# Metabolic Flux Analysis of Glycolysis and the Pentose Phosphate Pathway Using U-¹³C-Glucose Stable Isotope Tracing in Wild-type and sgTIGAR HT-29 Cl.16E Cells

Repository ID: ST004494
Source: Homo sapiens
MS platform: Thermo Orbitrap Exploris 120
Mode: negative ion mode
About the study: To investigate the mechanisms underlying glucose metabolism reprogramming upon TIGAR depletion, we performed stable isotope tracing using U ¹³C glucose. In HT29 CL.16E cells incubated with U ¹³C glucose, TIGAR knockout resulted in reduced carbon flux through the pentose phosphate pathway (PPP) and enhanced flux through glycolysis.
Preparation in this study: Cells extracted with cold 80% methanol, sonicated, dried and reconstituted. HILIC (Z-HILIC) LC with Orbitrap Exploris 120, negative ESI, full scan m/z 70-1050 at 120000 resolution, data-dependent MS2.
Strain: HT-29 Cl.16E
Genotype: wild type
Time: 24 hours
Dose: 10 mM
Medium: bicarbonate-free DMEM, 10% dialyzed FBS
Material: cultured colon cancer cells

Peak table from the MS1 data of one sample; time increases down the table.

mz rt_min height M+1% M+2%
682.0969 5.64 2.5e5 - -
527.0345 5.64 2.3e5 30 -
133.0143 5.65 8.6e5 9 -
425.0561 5.65 2.0e5 - -
168.0431 5.65 4.4e5 - -
174.0408 5.65 2.1e5 - -
203.0230 5.65 2.3e5 - -
152.0467 5.66 1.5e6 - -
147.0299 5.66 5.6e5 11 -
150.0400 5.66 3.2e5 - -
154.0622 5.66 3.0e5 - -
305.0231 5.66 2.1e5 - -
132.0294 5.66 2.1e5 - -
146.9660 5.67 1.5e6 - -
201.0255 5.67 1.4e6 - -
134.0361 5.67 9.5e5 - -
116.9286 5.67 6.3e5 - -
133.0328 5.67 6.1e5 - -
149.0366 5.67 4.0e5 - -
143.9915 5.67 3.3e5 - -
78.9590 5.67 1.9e6 - -
151.0433 5.67 8.9e5 - -
168.0431 5.67 6.8e5 5 -
129.0194 5.67 4.0e5 - -
134.8947 5.67 4.0e5 - -
131.0261 5.67 2.4e5 - -
282.9578 5.68 3.6e5 - -
364.9607 5.68 2.1e5 - -
193.0264 5.68 2.0e6 - -
111.0088 5.68 9.1e5 - -
197.0398 5.68 3.5e5 - -
87.0087 5.68 2.0e5 - -
433.0362 5.69 5.6e5 41 25
456.0281 5.69 3.9e5 - -
168.9813 5.69 3.4e5 - -
453.0180 5.69 3.4e5 - -
195.9921 5.69 3.2e5 - -
232.0130 5.69 3.1e5 - -
124.0074 5.69 2.8e5 - -
202.9690 5.69 1.0e6 - -
